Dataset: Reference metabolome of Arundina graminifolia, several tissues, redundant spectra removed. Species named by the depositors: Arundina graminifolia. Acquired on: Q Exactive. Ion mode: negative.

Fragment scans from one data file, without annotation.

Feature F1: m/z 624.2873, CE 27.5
strong (>30%): 61.988
weak (<5%): 71.014 59.014 257.082 258.085 285.040

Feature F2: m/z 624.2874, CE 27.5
strong (>30%): 61.988

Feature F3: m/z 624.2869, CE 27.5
strong (>30%): 61.988

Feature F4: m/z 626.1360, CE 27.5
strong (>30%): 61.988 563.140 284.033 255.030
medium (5-30%): 227.035 145.030 285.039 307.082 564.143
weak (<5%): 241.050 59.014 256.035 271.097 256.074 71.014 163.061 101.024 117.035

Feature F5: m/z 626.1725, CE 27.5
strong (>30%): 61.988

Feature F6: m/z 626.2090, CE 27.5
strong (>30%): 61.988
weak (<5%): 59.014 71.014 101.024

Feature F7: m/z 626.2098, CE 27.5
strong (>30%): 61.988
weak (<5%): 59.014 71.014 187.040

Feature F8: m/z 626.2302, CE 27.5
strong (>30%): 61.988
weak (<5%): 59.014 71.014

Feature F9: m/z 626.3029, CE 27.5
strong (>30%): 61.988
weak (<5%): 477.233 59.014 71.014

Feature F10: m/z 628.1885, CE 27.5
strong (>30%): 61.988
weak (<5%): 565.192 71.014 59.014

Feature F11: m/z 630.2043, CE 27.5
strong (>30%): 61.988
weak (<5%): 59.014

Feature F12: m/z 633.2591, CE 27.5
strong (>30%): 116.929
medium (5-30%): 99.926 59.014 61.988
weak (<5%): 75.008 117.019 116.972 183.102 117.929 116.071 83.051 62.968 60.055 78.114

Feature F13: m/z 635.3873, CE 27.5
strong (>30%): 280.236 279.233 116.929
medium (5-30%): 61.988 220.246 208.138 136.141

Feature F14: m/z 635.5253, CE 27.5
strong (>30%): 279.233
medium (5-30%): 199.134 280.236
weak (<5%): 200.137 255.233 112.985 61.988 78.959 256.237 68.996 59.014 62.929 302.924 240.999 528.408 633.456 141.051 448.718

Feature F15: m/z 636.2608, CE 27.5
strong (>30%): 116.929
medium (5-30%): 99.926
weak (<5%): 116.972 117.929 117.019 73.029

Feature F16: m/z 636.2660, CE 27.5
strong (>30%): 206.082 164.072
medium (5-30%): 147.045 58.030
weak (<5%): 70.030 91.055 88.988 72.009 207.085 165.075 542.469 545.089 59.014 80.877 570.842 171.172 54.062 88.006

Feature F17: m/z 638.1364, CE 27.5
strong (>30%): 61.988 285.040
medium (5-30%): 575.140 284.033 255.030 501.152 227.035
weak (<5%): 75.009 59.014 229.050 286.044 174.019 71.014 321.088 576.142 256.034 88.988 257.046

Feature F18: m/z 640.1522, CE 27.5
strong (>30%): 61.988 577.156 284.033
medium (5-30%): 255.030 227.035 285.039 578.158
weak (<5%): 256.035

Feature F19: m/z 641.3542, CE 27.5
strong (>30%): 211.134
medium (5-30%): 183.139
weak (<5%): 212.137 447.223 253.093 193.123 59.014 71.014 101.024 235.082 89.024

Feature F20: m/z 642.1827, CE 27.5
strong (>30%): 61.988
medium (5-30%): 579.187
weak (<5%): 193.050 59.014 71.014 123.045 108.022 178.027

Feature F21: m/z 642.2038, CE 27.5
strong (>30%): 61.988

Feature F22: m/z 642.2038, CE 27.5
strong (>30%): 61.988
weak (<5%): 447.130 175.040 160.017 59.014

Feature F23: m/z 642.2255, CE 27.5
strong (>30%): 61.988

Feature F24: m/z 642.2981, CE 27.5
strong (>30%): 61.988
weak (<5%): 137.025 83.050 125.024

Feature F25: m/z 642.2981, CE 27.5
strong (>30%): 61.988
weak (<5%): 137.025 83.050 125.024

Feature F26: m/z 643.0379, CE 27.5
strong (>30%): 217.003 59.014 359.015 201.025
medium (5-30%): 174.992 343.037 176.981 360.017 157.036 501.028
weak (<5%): 61.988 202.027 218.007 344.039 159.015 90.972 132.982 502.030

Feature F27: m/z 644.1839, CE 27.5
strong (>30%): 61.988
medium (5-30%): 257.082
weak (<5%): 419.135

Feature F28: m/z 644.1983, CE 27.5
strong (>30%): 61.988

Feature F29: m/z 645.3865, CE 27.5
strong (>30%): 193.051 134.037
medium (5-30%): 451.329 117.035 149.061
weak (<5%): 194.054 89.040 135.040 452.333 178.027 61.988

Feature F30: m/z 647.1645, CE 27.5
strong (>30%): 116.929
medium (5-30%): 115.921 99.926 647.164 603.175
weak (<5%): 59.014 117.929 96.960 525.143 561.164 71.014 98.956 101.024 545.297 611.143 100.934 184.918 61.988

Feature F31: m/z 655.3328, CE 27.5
strong (>30%): 59.014 141.017
medium (5-30%): 61.988 142.050 171.947
weak (<5%): 535.277 339.001 275.062 97.030 595.291 175.011 152.995 277.218 323.229 391.200 100.040 92.117 253.092

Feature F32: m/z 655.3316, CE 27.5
strong (>30%): 59.014 141.017
medium (5-30%): 61.988 277.218
weak (<5%): 142.051 339.002 97.030 78.959 71.014 595.291 152.996 169.030 275.063 111.057 175.025 171.159

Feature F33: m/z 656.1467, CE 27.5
strong (>30%): 61.988 593.151 284.033 255.030
medium (5-30%): 227.035 285.038 594.154
weak (<5%): 256.036 151.004 228.039 178.999

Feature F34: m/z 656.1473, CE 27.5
strong (>30%): 61.988
medium (5-30%): 285.040 593.151 255.030 284.033 300.028 575.140 227.035 271.025
weak (<5%): 337.093 594.156 175.040 271.097 160.017 59.014 286.044 241.050 229.051

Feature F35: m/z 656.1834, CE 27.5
strong (>30%): 61.988
medium (5-30%): 285.040
weak (<5%): 593.151 284.032 255.030 227.035 337.093 575.140 300.027 59.014 175.039 71.014 241.051

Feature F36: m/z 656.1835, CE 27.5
strong (>30%): 61.988
weak (<5%): 69.435

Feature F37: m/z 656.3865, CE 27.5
strong (>30%): 61.988
weak (<5%): 69.439 59.014

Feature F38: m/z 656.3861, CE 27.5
strong (>30%): 61.988

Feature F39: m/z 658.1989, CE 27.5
strong (>30%): 61.988

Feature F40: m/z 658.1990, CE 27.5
strong (>30%): 61.988
weak (<5%): 595.205

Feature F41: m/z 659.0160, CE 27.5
strong (>30%): 217.003 59.014 374.992 359.015
medium (5-30%): 174.992 201.025 517.004 192.959
weak (<5%): 360.018 218.006 375.996 343.037 61.988 202.027 157.036 132.982 518.002

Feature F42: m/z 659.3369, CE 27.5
strong (>30%): 61.988 566.331
medium (5-30%): 68.996 112.986 567.333
weak (<5%): 59.014 413.253 186.124 659.341 243.147 396.227 169.099 71.014 129.104 89.025 281.200 256.076 73.041

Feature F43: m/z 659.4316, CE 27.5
strong (>30%): 59.014

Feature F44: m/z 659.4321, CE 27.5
strong (>30%): 59.014
weak (<5%): 61.988 78.959

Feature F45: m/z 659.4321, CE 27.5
strong (>30%): 59.014
weak (<5%): 199.134 201.149 200.137 279.233 280.238 78.959 61.988

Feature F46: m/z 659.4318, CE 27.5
strong (>30%): 59.014
medium (5-30%): 201.150
weak (<5%): 61.988 279.233 78.959

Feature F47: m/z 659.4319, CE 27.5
strong (>30%): 59.014
weak (<5%): 199.134 623.419 61.988 60.017

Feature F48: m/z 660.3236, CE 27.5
strong (>30%): 61.988
weak (<5%): 174.017

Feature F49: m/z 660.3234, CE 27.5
strong (>30%): 61.988
weak (<5%): 174.017

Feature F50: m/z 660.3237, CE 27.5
strong (>30%): 61.988

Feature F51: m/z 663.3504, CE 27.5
strong (>30%): 277.156 129.103
medium (5-30%): 147.045 164.072 278.159
weak (<5%): 233.166 193.050 91.055 501.140 130.107 71.014 59.014 145.030

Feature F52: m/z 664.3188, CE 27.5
strong (>30%): 61.988
weak (<5%): 69.208

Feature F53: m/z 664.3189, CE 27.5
strong (>30%): 61.988
weak (<5%): 628.216 627.213

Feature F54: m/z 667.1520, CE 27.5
strong (>30%): 88.988
medium (5-30%): 60.993 61.988
weak (<5%): 315.072 59.014 152.012 577.157 71.014 108.022 284.033 255.029 339.071 383.061 101.025 153.019 177.019 300.028 227.035

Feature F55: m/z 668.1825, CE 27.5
strong (>30%): 61.988
weak (<5%): 59.014

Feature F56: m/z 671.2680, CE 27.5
strong (>30%): 671.269
medium (5-30%): 61.988 606.836 78.959 478.450 636.291
weak (<5%): 256.275 91.887 94.954 97.025

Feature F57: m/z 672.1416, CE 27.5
strong (>30%): 609.146 285.040 61.988 284.033 255.030 227.035
medium (5-30%): 610.150 229.050 256.035 257.045 286.044
weak (<5%): 151.004 228.039 185.061 107.014 211.040 187.040 163.004

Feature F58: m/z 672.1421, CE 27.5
strong (>30%): 61.988 609.146
medium (5-30%): 257.046 232.038 610.149
weak (<5%): 541.156 300.028 108.022 163.004 117.035 255.030 285.040 59.014 145.030 187.040 256.038 227.035 71.014

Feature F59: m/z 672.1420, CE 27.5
strong (>30%): 300.027 609.146 61.988 271.025
medium (5-30%): 255.030 610.149 301.032 243.030
weak (<5%): 272.030 151.003 178.998 284.032 227.035 254.022 299.022 108.022 107.014 148.017

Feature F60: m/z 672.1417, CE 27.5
strong (>30%): 61.988 609.145
medium (5-30%): 283.025 285.040 447.093 59.014 255.030
weak (<5%): 284.032 610.148 446.085 175.025 235.119 71.014 101.025 227.036 473.113 286.045 489.104

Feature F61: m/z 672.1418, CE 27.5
strong (>30%): 609.146 300.027 271.025
medium (5-30%): 301.035 255.030 61.988 610.150 151.004 243.030
weak (<5%): 285.040 227.035 178.999 272.029 284.033 59.014 107.014 121.029 151.014

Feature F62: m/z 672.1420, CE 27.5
strong (>30%): 609.146 61.988 283.025
medium (5-30%): 300.028 255.030 271.025 152.012 108.022 610.150 315.072 243.030 316.074 301.034 165.991 384.066 177.019 153.019 339.072

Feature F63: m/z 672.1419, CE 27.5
strong (>30%): 609.146 61.988 369.061
medium (5-30%): 399.072 489.103 610.150 59.014 339.051 133.030 429.083 298.047 313.072 312.063
weak (<5%): 311.056 519.113 255.030 381.060 411.071

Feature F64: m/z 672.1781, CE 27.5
strong (>30%): 61.988
weak (<5%): 284.033 285.038 636.165 255.030 59.014 175.025 71.014 477.140 227.035 195.066 256.034 635.163 160.017 175.041 109.030 115.004 87.009

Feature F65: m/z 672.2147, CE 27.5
strong (>30%): 61.988
weak (<5%): 609.217

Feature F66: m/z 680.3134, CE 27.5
strong (>30%): 61.988

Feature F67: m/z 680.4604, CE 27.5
strong (>30%): 61.988
weak (<5%): 161.061 187.040

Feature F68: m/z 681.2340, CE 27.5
strong (>30%): 119.050 163.040
medium (5-30%): 165.056 471.180 59.014
weak (<5%): 61.988 120.054 164.043 93.035 456.158 152.996 78.959 121.066 117.035 441.130 277.217 472.184

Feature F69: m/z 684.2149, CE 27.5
strong (>30%): 61.988

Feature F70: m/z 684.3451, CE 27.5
strong (>30%): 61.988

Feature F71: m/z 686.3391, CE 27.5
strong (>30%): 61.988

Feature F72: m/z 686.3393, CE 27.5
strong (>30%): 61.988

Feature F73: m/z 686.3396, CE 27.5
strong (>30%): 61.988
weak (<5%): 279.234 255.234

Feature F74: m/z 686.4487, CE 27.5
strong (>30%): 61.988
weak (<5%): 255.233 279.232 280.237 70.059 256.237 110.985
